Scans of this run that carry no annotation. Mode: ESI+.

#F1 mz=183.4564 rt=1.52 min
[153.0104, 36] | [154.9685, 54] | [162.9948, 82] | [163.9955, 24] | [164.9923, 27] |
[172.9791, 100] | [173.9800, 36] | [174.9767, 28] | [176.9698, 20]

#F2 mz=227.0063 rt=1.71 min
[158.9650, 100] | [159.9684, 3] | [215.4582, 3]

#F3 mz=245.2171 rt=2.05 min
[170.0821, 5] | [186.1010, 88] | [187.1044, 6] | [197.0932, 10] | [199.1089, 7] |
[209.0933, 28] | [210.0966, 4] | [227.1040, 8] | [230.0910, 100] | [231.0943, 10]

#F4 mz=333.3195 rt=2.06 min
[176.9697, 1] | [186.1010, 5] | [197.0932, 1] | [227.1039, 1] | [230.0911, 9] |
[230.1274, 2] | [245.1146, 100] | [274.1175, 1] | [303.1205, 2]

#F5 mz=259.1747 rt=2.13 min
[170.0822, 5] | [184.0853, 6] | [204.0878, 3] | [211.1089, 6] | [212.0804, 7] |
[213.0882, 12] | [217.0695, 3] | [223.1090, 21] | [241.1197, 6] | [244.1068, 100] |
[245.1102, 10]

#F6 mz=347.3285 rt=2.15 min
[174.0754, 4] | [244.1068, 3] | [259.1303, 100] | [260.1338, 2] | [288.1333, 5] |
[314.1127, 4] | [317.1362, 3] | [331.1519, 2] | [332.1232, 3] | [344.7535, 2] |
[345.1494, 3]

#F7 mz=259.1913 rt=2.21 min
[184.0853, 12] | [204.0879, 35] | [212.0804, 10] | [213.0882, 17] | [223.1090, 25] |
[244.1068, 100] | [245.1101, 14] | [246.0986, 11] | [250.1664, 46] | [257.2491, 15]

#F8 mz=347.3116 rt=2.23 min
[204.0878, 7] | [244.1068, 35] | [259.1303, 100] | [275.1254, 38]

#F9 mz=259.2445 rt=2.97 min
[170.0822, 8] | [184.0853, 6] | [185.0932, 4] | [204.0878, 18] | [211.1089, 7] |
[212.0804, 9] | [213.0882, 16] | [223.1090, 25] | [241.1197, 8] | [244.1068, 100] |
[245.1101, 11] | [246.0987, 5]

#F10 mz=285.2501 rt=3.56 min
[204.0878, 86] | [205.0913, 17] | [236.1142, 100] | [239.1404, 17] | [252.1119, 28] |
[270.1226, 82]

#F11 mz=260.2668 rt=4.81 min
[152.0715, 13] | [154.0871, 11] | [160.0977, 31] | [164.0715, 5] | [168.0665, 4] |
[178.0509, 4] | [180.0666, 13] | [182.0822, 27] | [184.0979, 6] | [186.0772, 19] |
[196.0980, 6] | [200.0929, 15] | [210.0773, 18] | [212.0930, 15] | [214.1086, 100] |
[215.1120, 11] | [224.0930, 21] | [242.1037, 10]

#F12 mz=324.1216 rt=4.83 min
[160.0978, 22] | [176.9698, 7] | [182.0822, 22] | [186.0771, 6] | [200.0929, 12] |
[214.1087, 100] | [260.1116, 8] | [260.1144, 54] | [260.1175, 8] | [292.1407, 14] |
[322.1665, 6]

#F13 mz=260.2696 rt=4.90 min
[152.0715, 16] | [154.0872, 12] | [160.0977, 37] | [176.9698, 8] | [180.0666, 13] |
[182.0822, 36] | [184.0980, 10] | [186.0772, 19] | [196.0980, 7] | [200.0929, 20] |
[210.0773, 19] | [212.0929, 20] | [214.1086, 100] | [215.1120, 13] | [224.0930, 23] |
[242.1038, 9] | [257.2491, 11]

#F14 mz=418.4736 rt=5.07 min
[176.9697, 20] | [209.1183, 25] | [257.2490, 25] | [335.1165, 100] | [396.1888, 32]

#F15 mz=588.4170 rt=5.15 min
[176.9697, 9] | [188.0928, 14] | [196.0824, 24] | [294.1226, 10] | [302.1978, 9] |
[363.1783, 8] | [382.1732, 9] | [396.1888, 14] | [403.2442, 10] | [488.1691, 35] |
[520.1954, 100] | [521.1989, 28] | [552.2217, 99] | [553.2252, 28] | [570.2325, 13]

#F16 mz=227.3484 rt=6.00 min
[176.9698, 4] | [209.1660, 100] | [210.0772, 3] | [210.1694, 16]

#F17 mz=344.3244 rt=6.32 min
[176.9698, 1] | [177.1132, 32] | [178.1166, 5] | [221.1396, 13] | [222.1430, 2] |
[239.1503, 9] | [265.1662, 2] | [283.1768, 6] | [309.1927, 3] | [323.1258, 1] |
[327.2032, 100] | [328.2066, 16] | [329.2064, 2] | [342.1567, 1] | [342.1677, 2] |
[342.1930, 3]

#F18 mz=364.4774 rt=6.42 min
[176.9698, 41] | [182.1071, 55] | [331.1305, 57] | [332.1877, 36] | [347.1259, 57] |
[347.1623, 54] | [348.1096, 38] | [349.1046, 37] | [349.1303, 40] | [349.1414, 63] |
[362.1618, 100] | [362.1731, 50] | [362.1982, 96]

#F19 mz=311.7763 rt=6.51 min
[155.0835, 5] | [176.9697, 6] | [248.1297, 5] | [250.1452, 13] | [252.1246, 5] |
[266.1402, 18] | [292.1194, 7] | [294.0990, 5] | [294.1353, 5] | [310.1302, 13] |
[310.1667, 100] | [310.2031, 24]

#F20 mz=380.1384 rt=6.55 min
[201.1650, 32] | [246.1867, 55] | [361.1412, 28] | [362.1256, 25] | [363.1093, 22] |
[363.1206, 28] | [363.1570, 23] | [364.1048, 22] | [364.1410, 24] | [364.2141, 41] |
[365.1365, 27] | [366.1930, 21] | [378.1568, 36] | [378.1682, 36] | [378.1933, 100] |
[378.2047, 20] | [378.2296, 79] | [380.1360, 38]

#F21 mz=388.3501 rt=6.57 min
[161.0930, 2] | [175.0975, 2] | [177.1132, 33] | [178.1165, 4] | [221.1396, 8] |
[265.1661, 5] | [283.1768, 8] | [284.1800, 1] | [309.1928, 1] | [327.2032, 6] |
[351.1095, 1] | [353.1252, 1] | [353.2191, 3] | [369.1204, 1] | [371.2297, 100] |
[372.2330, 16] | [386.1738, 1] | [386.1988, 2]

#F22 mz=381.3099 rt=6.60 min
[201.1650, 33] | [246.1867, 53] | [319.1194, 33] | [347.1144, 36] | [351.1208, 42] |
[361.1413, 39] | [362.1255, 37] | [363.1097, 46] | [363.1207, 61] | [363.1569, 50] |
[364.1047, 39] | [364.1411, 45] | [365.0890, 36] | [365.1255, 58] | [365.1364, 65] |
[366.1206, 51] | [379.1519, 100] | [379.1885, 97]

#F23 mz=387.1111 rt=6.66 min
[176.9698, 53] | [295.1308, 62] | [337.1414, 83] | [349.1306, 53] | [351.1097, 68] |
[353.1252, 97] | [365.1730, 54] | [367.1042, 80] | [368.1358, 64] | [368.1724, 57] |
[369.1199, 71] | [370.1517, 53] | [371.0993, 52] | [371.2295, 79] | [379.1407, 53] |
[385.1153, 53] | [385.1627, 96] | [385.1990, 100]

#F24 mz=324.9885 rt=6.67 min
[176.9698, 18] | [266.1639, 27] | [279.1357, 15] | [291.1358, 23] | [293.1147, 18] |
[305.1510, 17] | [306.1353, 22] | [307.1306, 35] | [308.1146, 36] | [310.1541, 47] |
[323.1257, 39] | [323.1620, 100] | [323.2062, 21]

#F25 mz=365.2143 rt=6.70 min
[176.9698, 26] | [331.1197, 25] | [335.1256, 40] | [347.1147, 29] | [347.1258, 44] |
[347.1622, 27] | [348.1098, 27] | [348.1459, 24] | [349.0937, 24] | [349.1303, 34] |
[349.1413, 78] | [350.1254, 40] | [363.1209, 29] | [363.1571, 100] | [363.1937, 48] |
[363.2012, 28] | [365.2092, 48] | [365.2171, 42]

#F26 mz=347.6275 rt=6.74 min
[242.1401, 29] | [243.1717, 10] | [279.1355, 4] | [315.1358, 100] | [316.1390, 17] |
[317.1514, 4] | [331.1309, 4] | [337.1413, 4]

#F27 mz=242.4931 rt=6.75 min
[176.9698, 5] | [182.0822, 5] | [182.1186, 100] | [183.1220, 8] | [210.1136, 6]

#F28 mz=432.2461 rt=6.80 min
[177.1132, 19] | [221.1396, 8] | [265.1661, 4] | [309.1926, 5] | [327.2032, 6] |
[354.2292, 2] | [371.2298, 5] | [413.1467, 2] | [415.1517, 2] | [415.2560, 100] |
[416.2594, 21] | [417.1209, 2] | [417.1679, 3] | [417.2616, 2] | [430.1891, 2] |
[430.1992, 3] | [430.2094, 2] | [432.2407, 5]

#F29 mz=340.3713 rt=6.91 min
[161.1256, 5] | [170.1309, 4] | [209.1661, 5] | [227.1767, 3] | [322.2508, 100] |
[323.2541, 19] | [324.2578, 1] | [338.1983, 1]

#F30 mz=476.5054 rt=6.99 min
[153.0949, 7] | [177.1132, 15] | [221.1397, 6] | [265.1662, 5] | [371.2292, 5] |
[381.1678, 5] | [383.1358, 7] | [385.1151, 5] | [391.1412, 5] | [411.1308, 5] |
[415.2562, 5] | [424.1991, 5] | [441.1416, 7] | [453.1422, 6] | [459.2825, 100] |
[460.2859, 22] | [461.1582, 7] | [474.1895, 5]

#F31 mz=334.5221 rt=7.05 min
[167.1018, 43] | [168.1097, 42] | [176.9697, 48] | [273.1136, 38] | [301.1566, 45] |
[303.1358, 46] | [318.1352, 38] | [319.1192, 46] | [319.1304, 78] | [332.1875, 100]

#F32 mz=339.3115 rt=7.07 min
[170.0987, 10] | [203.1078, 41] | [235.1342, 20] | [251.1404, 10] | [280.1560, 13] |
[305.1038, 10] | [307.1306, 13] | [320.1148, 13] | [321.1463, 13] | [322.1304, 19] |
[322.1667, 19] | [323.1143, 12] | [323.1257, 10] | [324.1699, 100] | [325.1733, 18] |
[337.1413, 26] | [337.1776, 32] | [337.2223, 17]

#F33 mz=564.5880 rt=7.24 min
[177.1132, 7] | [188.1219, 6] | [221.1396, 4] | [265.1661, 3] | [309.1926, 4] |
[353.2193, 3] | [397.1154, 3] | [397.1628, 4] | [400.1626, 3] | [409.1155, 4] |
[437.1473, 4] | [459.2823, 4] | [503.3091, 3] | [547.3126, 4] | [547.3353, 100] |
[547.3582, 3] | [548.3387, 26] | [549.3411, 6]

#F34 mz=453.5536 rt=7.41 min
[151.1162, 58] | [227.1753, 10] | [322.2508, 35] | [323.2541, 6] | [435.3356, 100] |
[436.3390, 26]

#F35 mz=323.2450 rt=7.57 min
[163.0763, 7] | [176.9699, 5] | [180.1030, 100] | [181.1063, 9] | [261.1136, 7] |
[262.1089, 6] | [289.1089, 6] | [291.1356, 6] | [293.1151, 6] | [306.0989, 7] |
[306.1354, 12] | [307.1194, 8] | [308.1148, 8] | [321.1464, 10] | [321.1829, 14] |
[321.2274, 7]

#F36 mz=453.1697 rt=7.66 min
[151.1162, 56] | [405.1206, 56] | [409.1519, 77] | [413.1466, 53] | [417.1205, 51] |
[417.1568, 56] | [419.1360, 87] | [435.1309, 80] | [435.1672, 65] | [435.1789, 50] |
[435.3356, 84] | [436.1627, 50] | [437.1467, 93] | [438.1422, 53] | [439.1624, 73] |
[451.1620, 55] | [451.1741, 94] | [451.2102, 100]

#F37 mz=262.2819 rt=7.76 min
[173.1083, 8] | [199.0877, 5] | [202.0622, 15] | [216.1144, 9] | [217.0984, 72] |
[218.1018, 10] | [220.0730, 100] | [221.0763, 11] | [234.1251, 59] | [235.1284, 7] |
[244.1095, 6]

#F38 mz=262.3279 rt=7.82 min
[173.1084, 12] | [176.9699, 13] | [202.0623, 23] | [217.0984, 89] | [220.0730, 100] |
[234.1251, 52] | [260.1984, 12]

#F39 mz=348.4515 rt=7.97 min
[174.1097, 45] | [176.9698, 43] | [287.1293, 55] | [319.1306, 61] | [331.1195, 53] |
[331.1307, 51] | [333.0984, 45] | [333.1350, 66] | [346.2030, 64] | [346.2397, 100]

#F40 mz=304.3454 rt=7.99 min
[152.0782, 5] | [182.1187, 100] | [183.1220, 11] | [302.2131, 1]

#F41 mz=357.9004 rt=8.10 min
[151.1066, 8] | [176.9698, 2] | [302.2133, 100] | [303.2164, 3] | [304.2198, 2] |
[307.1194, 2] | [321.0986, 2] | [321.1349, 3] | [323.1145, 3] | [324.1099, 2] |
[325.1302, 2] | [339.1457, 3] | [341.1251, 3] | [356.2085, 3] | [356.2242, 3]

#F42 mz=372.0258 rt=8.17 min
[186.1281, 57] | [293.1037, 63] | [307.1193, 73] | [309.1352, 55] | [321.0988, 59] |
[323.1145, 64] | [325.1301, 67] | [335.1144, 86] | [335.1509, 72] | [337.1302, 100] |
[339.1093, 82] | [339.1457, 78] | [353.1252, 81] | [353.1615, 57] | [355.1406, 86] |
[370.1517, 72] | [370.1883, 57] | [370.2245, 66]

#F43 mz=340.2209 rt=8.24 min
[155.1076, 6] | [170.0889, 6] | [175.1128, 13] | [202.1239, 7] | [203.1079, 44] |
[207.1392, 11] | [230.1189, 8] | [233.1185, 5] | [235.1342, 18] | [262.1453, 23] |
[280.1560, 7] | [294.1717, 100] | [295.1751, 17] | [307.1194, 6] | [308.1148, 6] |
[308.1511, 18] | [338.1619, 6] | [338.2345, 6]

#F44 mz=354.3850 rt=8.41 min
[155.1076, 4] | [175.1128, 4] | [177.0968, 14] | [202.1239, 3] | [203.1078, 21] |
[207.1392, 5] | [226.1087, 3] | [230.1189, 8] | [234.1502, 4] | [235.1342, 14] |
[245.1187, 3] | [262.1454, 26] | [263.1487, 5] | [290.1404, 6] | [294.1718, 100] |
[295.1751, 17] | [322.1668, 20] | [323.1702, 3]

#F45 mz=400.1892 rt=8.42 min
[177.0966, 11] | [203.1078, 6] | [234.1503, 2] | [239.1404, 2] | [262.1453, 12] |
[263.1486, 2] | [290.1404, 3] | [294.1718, 39] | [349.1302, 2] | [354.1873, 13] |
[354.1932, 100] | [363.1460, 2] | [365.1250, 2] | [367.1408, 3] | [381.1203, 2] |
[381.1567, 3] | [383.1360, 2] | [383.1723, 2]

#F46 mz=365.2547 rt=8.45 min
[198.9513, 13] | [200.9493, 13] | [201.1479, 100] | [287.1294, 3] | [289.1088, 3] |
[301.1452, 3] | [303.1244, 4] | [331.1195, 4] | [333.1465, 5] | [334.1303, 4] |
[347.1145, 3] | [347.1510, 5] | [348.1461, 4] | [349.1302, 8] | [349.1665, 5] |
[363.1572, 3] | [363.2300, 3] | [363.2380, 5]

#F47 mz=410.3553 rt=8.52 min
[345.1352, 38] | [347.1509, 36] | [349.1302, 42] | [363.1094, 42] | [363.1460, 48] |
[373.1302, 43] | [375.1459, 55] | [377.1252, 65] | [377.1615, 59] | [391.1408, 58] |
[391.1774, 36] | [393.1202, 47] | [393.1566, 100] | [394.1519, 40] | [395.1359, 73] |
[395.1721, 53] | [408.1677, 39] | [408.2403, 46]

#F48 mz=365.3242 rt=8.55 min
[289.1089, 26] | [301.1451, 21] | [303.1244, 34] | [303.1609, 22] | [308.1874, 100] |
[317.1037, 22] | [321.1352, 28] | [329.1403, 23] | [331.1197, 32] | [331.1562, 23] |
[333.1463, 23] | [334.1303, 22] | [347.1144, 24] | [347.1507, 40] | [349.1301, 37] |
[349.1665, 25] | [363.1571, 32] | [363.1934, 22]

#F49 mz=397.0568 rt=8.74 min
[279.2448, 16] | [297.2554, 100] | [303.1244, 18] | [317.1403, 18] | [331.1561, 17] |
[333.1352, 18] | [335.1509, 18] | [347.1144, 17] | [349.1302, 23] | [361.1303, 21] |
[361.1669, 19] | [363.1459, 36] | [365.1254, 18] | [377.1618, 19] | [379.1410, 43] |
[379.1772, 23] | [381.1566, 38] | [395.1725, 21]

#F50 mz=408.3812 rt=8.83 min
[329.1403, 34] | [333.1353, 27] | [347.1510, 36] | [361.1304, 46] | [361.1666, 28] |
[363.1461, 28] | [373.1301, 31] | [373.1669, 29] | [375.1460, 65] | [389.1253, 28] |
[389.1618, 41] | [390.2216, 100] | [391.1409, 68] | [391.1774, 48] | [391.2251, 32] |
[392.2187, 30] | [393.1204, 37] | [393.1566, 86]

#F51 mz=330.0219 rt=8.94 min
[165.1225, 100] | [176.9698, 94] | [296.1509, 88]

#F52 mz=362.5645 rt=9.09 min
[172.1342, 82] | [181.0954, 47] | [273.1135, 34] | [287.1294, 38] | [299.1295, 36] |
[301.1087, 36] | [301.1451, 69] | [315.1245, 40] | [317.1404, 37] | [319.1560, 41] |
[329.1404, 54] | [331.1306, 33] | [333.1102, 37] | [343.1559, 37] | [345.1353, 50] |
[345.1716, 49] | [347.1510, 100] | [360.2762, 52]

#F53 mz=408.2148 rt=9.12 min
[315.1245, 46] | [331.1194, 46] | [345.1350, 49] | [347.1511, 63] | [361.1302, 67] |
[363.1458, 54] | [371.1511, 44] | [373.1304, 65] | [373.1667, 59] | [375.1461, 77] |
[377.1255, 48] | [389.1253, 41] | [389.1617, 71] | [391.1410, 96] | [391.1772, 89] |
[393.1201, 42] | [393.1566, 100] | [406.1884, 43]

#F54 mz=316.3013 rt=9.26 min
[158.1146, 100] | [176.9697, 74] | [205.6441, 87]

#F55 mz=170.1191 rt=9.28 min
[152.1079, 100] | [153.0919, 39] | [153.1112, 16] | [170.1185, 97]

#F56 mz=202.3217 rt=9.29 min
[152.1079, 31] | [153.0919, 27] | [153.1113, 6] | [170.1185, 100] | [171.1219, 9]

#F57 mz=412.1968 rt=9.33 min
[333.1353, 44] | [347.1508, 51] | [349.1668, 43] | [351.1459, 50] | [361.1304, 55] |
[363.1459, 45] | [365.1253, 59] | [375.1461, 57] | [377.1617, 67] | [379.1409, 100] |
[379.1771, 52] | [393.1566, 82] | [393.1930, 48] | [395.1359, 65] | [395.1724, 70] |
[397.1514, 78] | [407.1727, 41] | [412.1990, 41]

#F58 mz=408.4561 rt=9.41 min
[204.1165, 77] | [329.1404, 36] | [332.9536, 88] | [333.1351, 43] | [347.1508, 44] |
[357.1353, 36] | [361.1303, 55] | [361.1667, 36] | [373.1666, 40] | [375.1459, 74] |
[375.1823, 43] | [379.1407, 36] | [389.1615, 56] | [391.1410, 78] | [391.1774, 88] |
[392.1727, 34] | [393.1567, 100] | [393.1932, 35]

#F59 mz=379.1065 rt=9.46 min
[291.1357, 40] | [301.1451, 33] | [303.1245, 44] | [317.1403, 51] | [331.1195, 46] |
[331.1559, 39] | [333.1351, 46] | [335.1507, 44] | [343.1561, 40] | [345.1352, 51] |
[345.1717, 37] | [347.1510, 40] | [351.1571, 60] | [361.1304, 45] | [361.1666, 66] |
[363.1458, 100] | [363.1822, 39] | [377.1617, 34]

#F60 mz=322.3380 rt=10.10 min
[161.1199, 58] | [176.9699, 37] | [217.1236, 38] | [245.1187, 47] | [261.1136, 40] |
[261.1500, 44] | [263.1295, 36] | [275.1293, 43] | [303.1609, 53] | [305.1399, 56] |
[320.2601, 47] | [320.2966, 100]

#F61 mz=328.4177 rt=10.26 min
[158.1185, 100] | [159.1219, 9] | [164.1253, 24] | [176.1292, 35] | [177.1325, 2] |
[235.0979, 2] | [249.1136, 2] | [263.1292, 2] | [267.1243, 2] | [277.1086, 3] |
[279.1243, 2] | [293.1402, 2] | [295.1194, 3] | [310.2395, 10] | [311.1507, 2] |
[311.2235, 58] | [312.2269, 11]

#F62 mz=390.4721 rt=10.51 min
[195.1111, 100] | [313.1453, 52] | [315.1244, 49] | [315.1612, 59] | [329.1404, 48] |
[329.1766, 66] | [339.1459, 54] | [341.1252, 63] | [343.1561, 70] | [355.1411, 49] |
[357.1720, 65] | [359.1510, 68] | [361.1306, 57] | [361.1664, 55] | [371.1509, 56] |
[373.1667, 94] | [375.1460, 81] | [375.1826, 94]

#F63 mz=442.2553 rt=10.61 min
[175.1339, 51] | [233.1761, 30] | [377.1615, 14] | [391.1410, 14] | [391.1774, 15] |
[393.1566, 17] | [395.1359, 15] | [395.1722, 14] | [405.1931, 14] | [407.1722, 22] |
[409.1516, 21] | [409.1880, 27] | [423.1674, 19] | [423.2034, 15] | [425.1829, 24] |
[425.3133, 100] | [426.3167, 24] | [427.1623, 17]

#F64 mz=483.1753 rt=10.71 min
[240.2311, 28] | [240.2336, 100] | [240.2362, 25] | [288.2914, 4] | [289.2948, 50] |
[431.1726, 4] | [433.1517, 4] | [433.1879, 4] | [435.1674, 5] | [447.2038, 4] |
[449.1830, 8] | [449.2194, 4] | [451.1623, 4] | [451.1988, 4] | [465.1781, 5] |
[465.2144, 6] | [467.1938, 7] | [469.2094, 4]

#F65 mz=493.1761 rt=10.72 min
[165.0493, 5] | [289.2948, 100] | [443.1721, 7] | [445.1887, 7] | [457.2244, 5] |
[459.1674, 8] | [459.2039, 10] | [461.1833, 10] | [461.2195, 6] | [473.2195, 5] |
[475.1988, 12] | [475.2354, 7] | [477.1782, 9] | [477.2144, 12] | [479.1936, 7] |
[491.1924, 7] | [491.2301, 7] | [493.1717, 8]

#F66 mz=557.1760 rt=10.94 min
[268.2651, 9] | [313.2755, 100] | [314.2788, 19] | [331.2862, 24] | [332.2895, 5] |
[505.2096, 5] | [507.1892, 5] | [507.2253, 5] | [509.2044, 6] | [511.1836, 4] |
[521.2048, 7] | [523.1838, 6] | [523.2203, 7] | [525.1996, 5] | [539.2157, 6] |
[539.2911, 8] | [541.1949, 5] | [541.2307, 6]

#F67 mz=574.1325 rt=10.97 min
[313.2755, 52] | [314.2787, 8] | [331.2861, 100] | [332.2896, 20] | [505.1727, 6] |
[507.1894, 8] | [523.1841, 11] | [523.2198, 8] | [525.1992, 7] | [537.2001, 7] |
[537.2352, 9] | [539.2148, 9] | [539.2914, 26] | [555.2467, 8] | [557.2267, 9] |
[557.2418, 8] | [559.2574, 7] | [572.2370, 7]

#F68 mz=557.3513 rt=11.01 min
[269.1399, 7] | [270.2807, 6] | [288.2914, 7] | [313.2755, 100] | [314.2788, 20] |
[331.2862, 23] | [394.1886, 6] | [423.1674, 8] | [507.1891, 8] | [507.2251, 8] |
[509.2046, 7] | [521.2051, 6] | [523.2203, 9] | [525.2361, 7] | [539.2155, 10] |
[539.2517, 8] | [539.2913, 10] | [541.2310, 7]

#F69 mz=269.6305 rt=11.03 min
[167.1077, 11] | [177.0920, 25] | [179.0713, 13] | [191.1077, 20] | [193.1234, 14] |
[195.1027, 100] | [196.1062, 12] | [205.0871, 20] | [209.1185, 20] | [219.1028, 37] |
[221.1184, 12] | [237.1135, 59]

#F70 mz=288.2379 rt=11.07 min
[176.9698, 13] | [191.1078, 12] | [237.1136, 16] | [241.1084, 20] | [286.2757, 100]

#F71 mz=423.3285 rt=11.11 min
[240.2336, 100] | [241.2369, 16] | [242.2403, 19] | [342.3751, 8] | [345.1717, 5] |
[347.1508, 5] | [373.1667, 7] | [375.1458, 7] | [375.1823, 6] | [377.1616, 6] |
[389.1616, 7] | [389.1982, 6] | [391.1773, 10] | [393.1569, 5] | [405.1929, 11] |
[407.1723, 12] | [407.2085, 9] | [409.1880, 9]

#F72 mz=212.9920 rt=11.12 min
[151.0763, 16] | [151.1127, 24] | [153.0919, 100] | [161.0970, 24] | [163.0763, 23] |
[165.1283, 17] | [176.9698, 19] | [177.1284, 24] | [179.1077, 21] | [181.0869, 35] |
[183.1390, 19] | [195.1390, 22]

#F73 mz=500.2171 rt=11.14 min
[161.1193, 9] | [175.1339, 33] | [233.1761, 30] | [240.2336, 13] | [291.2182, 16] |
[449.1831, 11] | [451.1622, 9] | [451.1987, 8] | [453.1780, 9] | [463.1990, 8] |
[465.2145, 11] | [467.1935, 9] | [481.2096, 10] | [483.1886, 8] | [483.2249, 10] |
[483.3553, 100] | [484.3587, 28] | [485.2046, 7]

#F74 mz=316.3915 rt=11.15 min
[158.1616, 54] | [175.1339, 11] | [209.1184, 7] | [219.1029, 9] | [237.1135, 7] |
[251.1292, 100] | [252.1326, 12] | [256.2649, 13] | [283.1557, 19]

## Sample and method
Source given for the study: environmental samples
Preparation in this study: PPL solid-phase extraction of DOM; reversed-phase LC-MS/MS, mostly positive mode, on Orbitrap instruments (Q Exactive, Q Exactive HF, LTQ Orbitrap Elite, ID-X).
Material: algae extract 5% in marine DOM
Method: laboratory 23
Extract: PPL solid-phase extraction
Title: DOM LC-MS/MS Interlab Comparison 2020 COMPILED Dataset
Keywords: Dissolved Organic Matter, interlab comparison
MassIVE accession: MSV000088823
